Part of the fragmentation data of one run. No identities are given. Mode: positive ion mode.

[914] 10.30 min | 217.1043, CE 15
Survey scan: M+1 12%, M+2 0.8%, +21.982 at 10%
106.064, 24
106.068, 49
107.070, 37
143.059, 46
143.077, 51
144.082, 51
149.073, 37
159.093, 58
160.116, 34
163.026, 39
164.838, 95
186.010, 98
214.166, 83
217.105, 100

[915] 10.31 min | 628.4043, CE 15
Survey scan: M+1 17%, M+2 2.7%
147.004, 56
180.781, 33
217.077, 100
226.019, 39
260.324, 26
339.840, 43
360.226, 26
364.884, 32
369.936, 28
374.077, 40
401.933, 38
403.071, 25
423.174, 56
447.163, 28
461.206, 54
476.231, 25
526.136, 33
553.450, 38
557.330, 31
563.102, 32
583.043, 51
628.407, 55

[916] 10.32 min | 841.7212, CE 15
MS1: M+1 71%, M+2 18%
379.899, 5
385.045, 2
388.860, 2
496.685, 2
537.266, 2
537.773, 4
538.802, 2
549.488, 2
552.500, 3
559.466, 4
563.501, 3
566.529, 3
577.515, 9
588.498, 3
593.547, 2
734.889, 10
752.418, 3
767.086, 3
767.485, 2
794.893, 2
838.340, 4
841.722, 100

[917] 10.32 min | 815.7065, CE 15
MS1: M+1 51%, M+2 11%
208.933, 8
209.996, 7
216.922, 6
291.316, 8
337.105, 13
347.257, 7
350.830, 7
499.675, 6
537.480, 8
537.488, 9
538.489, 5
560.466, 10
573.428, 7
596.696, 6
600.409, 10
619.220, 5
654.631, 10
694.144, 5
780.833, 6
797.835, 6
815.698, 74
815.716, 100

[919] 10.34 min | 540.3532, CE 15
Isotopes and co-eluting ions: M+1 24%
114.099, 3
180.802, 3
200.863, 3
210.845, 6
227.911, 3
236.062, 4
291.777, 3
324.729, 3
332.359, 3
343.414, 3
354.652, 3
363.251, 4
368.270, 4
410.290, 3
417.482, 3
427.474, 5
478.152, 3
521.577, 6
531.895, 5
533.095, 3
536.193, 3
540.354, 100

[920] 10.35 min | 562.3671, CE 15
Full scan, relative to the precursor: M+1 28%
219.004, 35
270.104, 37
281.952, 28
285.832, 27
301.927, 32
308.904, 24
324.196, 30
338.282, 22
348.953, 25
362.694, 99
377.704, 49
386.772, 25
408.420, 30
442.183, 26
450.821, 30
486.737, 32
502.993, 24
506.509, 29
508.494, 36
524.242, 38
529.075, 23
562.367, 100

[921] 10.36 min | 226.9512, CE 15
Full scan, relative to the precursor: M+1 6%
104.047, 100
116.106, 81
122.060, 47
122.097, 59
127.928, 62
130.011, 62
134.096, 72
142.159, 53
146.089, 47
174.089, 44
183.103, 78
186.105, 100
189.117, 72
198.101, 69
201.113, 72
212.138, 62

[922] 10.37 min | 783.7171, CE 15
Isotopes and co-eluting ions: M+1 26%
122.923, 3
140.066, 3
226.949, 6
242.927, 3
317.821, 3
342.350, 3
347.788, 4
355.792, 6
509.454, 3
522.582, 4
542.049, 5
554.708, 3
601.903, 5
647.981, 4
650.771, 3
664.890, 4
681.787, 5
695.162, 4
723.810, 3
744.256, 4
762.003, 3
783.720, 100

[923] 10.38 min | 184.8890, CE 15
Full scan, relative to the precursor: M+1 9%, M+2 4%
145.076, 94
156.078, 100

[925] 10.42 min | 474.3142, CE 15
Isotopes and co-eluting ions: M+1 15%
135.003, 100
158.963, 19
164.918, 28
200.863, 16
319.149, 17
360.681, 35
363.282, 17
367.353, 30
400.703, 37
416.077, 15
422.934, 15
436.189, 31
451.464, 18
474.309, 98

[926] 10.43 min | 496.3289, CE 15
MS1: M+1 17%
144.930, 28
158.963, 100
200.841, 39
258.824, 33
272.320, 19
309.129, 20
398.252, 19
441.216, 20
496.326, 44

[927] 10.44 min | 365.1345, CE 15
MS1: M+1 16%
141.040, 62
145.147, 73
157.085, 62
216.076, 54
231.146, 100
251.015, 81
293.878, 77

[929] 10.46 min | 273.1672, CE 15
123.091, 33
143.085, 38
157.102, 15
177.135, 36
180.081, 34
202.133, 16
221.098, 22
230.095, 16
230.137, 23
273.170, 100

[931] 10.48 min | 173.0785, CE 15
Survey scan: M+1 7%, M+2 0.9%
102.896, 30
102.993, 28
105.070, 21
105.989, 25
107.015, 100
107.072, 46
114.020, 23
121.064, 34
131.067, 21
132.070, 20
132.836, 23
136.100, 31
139.879, 25
143.072, 49
146.873, 30
154.899, 20
156.079, 38
159.068, 41
163.837, 68
167.829, 34
169.082, 21

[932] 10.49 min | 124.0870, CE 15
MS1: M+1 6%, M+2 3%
110.505, 24
124.086, 100

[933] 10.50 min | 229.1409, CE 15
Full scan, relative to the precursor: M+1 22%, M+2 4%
145.074, 97
148.112, 73
149.081, 59
167.793, 100
171.116, 80
173.085, 50
174.126, 50
187.100, 97
214.102, 63
229.142, 80

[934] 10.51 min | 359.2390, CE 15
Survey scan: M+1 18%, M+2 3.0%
131.073, 4
149.096, 3
167.055, 5
186.110, 3
186.228, 5
199.058, 5
224.029, 6
255.150, 13
296.171, 4
299.339, 7
319.169, 5
359.239, 100

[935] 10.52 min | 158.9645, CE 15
107.061, 100
122.083, 89
135.057, 84

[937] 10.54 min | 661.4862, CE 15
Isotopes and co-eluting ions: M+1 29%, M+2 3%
128.836, 4
155.082, 4
158.831, 5
169.078, 4
261.227, 3
278.283, 3
304.869, 4
346.079, 4
403.821, 4
407.332, 3
417.422, 3
423.470, 4
464.084, 3
490.334, 4
498.337, 6
501.006, 3
529.870, 4
543.894, 3
546.799, 4
548.321, 4
608.394, 3
661.485, 100

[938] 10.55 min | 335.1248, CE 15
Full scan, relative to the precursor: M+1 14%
115.058, 44
120.082, 67
137.834, 73
141.144, 48
148.111, 40
149.070, 45
154.968, 48
166.948, 58
179.890, 38
187.791, 52
233.102, 55
251.773, 38
254.887, 80
263.069, 40
271.085, 38
279.221, 85
304.747, 48
312.149, 48
319.156, 48
319.170, 45
319.872, 100
323.926, 50

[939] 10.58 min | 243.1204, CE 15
123.078, 24
141.055, 36
185.132, 42
188.115, 71
213.092, 100
226.088, 42

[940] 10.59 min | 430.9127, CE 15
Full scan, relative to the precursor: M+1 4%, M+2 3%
158.964, 100
217.102, 29
226.954, 42

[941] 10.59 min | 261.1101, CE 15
133.081, 44
172.001, 87
176.109, 63
186.098, 44
188.083, 53
204.106, 69
205.131, 100
218.259, 47
243.100, 87
244.134, 91
244.169, 63

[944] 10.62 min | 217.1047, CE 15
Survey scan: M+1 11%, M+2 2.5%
101.932, 74
119.087, 89
130.065, 56
134.049, 59
134.072, 100
149.110, 96
159.091, 96
172.049, 70
177.153, 70
201.104, 85
217.102, 67

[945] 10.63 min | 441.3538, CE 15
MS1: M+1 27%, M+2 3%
130.946, 15
158.908, 10
214.137, 11
227.822, 9
233.932, 12
261.758, 14
267.253, 10
282.229, 9
288.086, 11
323.934, 20
327.192, 14
343.130, 17
364.936, 14
367.185, 12
373.076, 17
377.074, 10
400.175, 9
401.209, 22
401.232, 14
430.290, 10
433.942, 11
441.356, 100

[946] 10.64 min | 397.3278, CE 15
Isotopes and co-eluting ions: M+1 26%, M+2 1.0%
120.159, 20
128.954, 32
173.939, 24
177.015, 19
259.046, 31
298.131, 26
311.299, 41
336.080, 32
339.143, 20
351.231, 100
369.794, 25
379.282, 38
397.323, 61

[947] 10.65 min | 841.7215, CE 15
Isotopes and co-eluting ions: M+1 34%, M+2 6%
200.953, 4
265.249, 2
276.943, 5
343.135, 3
508.184, 3
537.491, 4
551.503, 3
559.461, 3
563.492, 3
563.506, 4
564.504, 5
567.524, 3
571.474, 2
574.480, 5
577.512, 3
577.535, 4
577.894, 4
585.481, 11
586.890, 5
753.071, 4
769.151, 3
841.720, 100

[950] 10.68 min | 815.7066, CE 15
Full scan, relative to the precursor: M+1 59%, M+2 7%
104.090, 5
204.105, 4
215.132, 4
353.951, 5
365.704, 7
483.804, 7
522.373, 5
538.758, 4
559.460, 13
561.474, 4
572.209, 5
573.476, 11
574.495, 5
575.837, 5
598.706, 5
650.309, 5
679.992, 5
765.527, 5
786.267, 4
793.159, 4
806.948, 4
815.707, 100

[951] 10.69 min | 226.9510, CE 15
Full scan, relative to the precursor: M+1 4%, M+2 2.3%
146.099, 43
160.087, 38
185.779, 100
197.080, 45
201.098, 43
212.096, 81
213.111, 45
214.105, 88

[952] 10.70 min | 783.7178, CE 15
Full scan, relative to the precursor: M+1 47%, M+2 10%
217.157, 3
242.921, 2
292.701, 3
352.142, 5
379.736, 2
391.243, 4
398.771, 2
438.855, 2
442.867, 4
475.717, 4
476.857, 3
549.683, 3
602.680, 2
603.839, 2
613.609, 2
649.394, 4
651.886, 3
676.321, 2
684.539, 2
772.227, 4
783.707, 23
783.723, 100

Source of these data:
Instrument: Waters SYNAPT G2-S
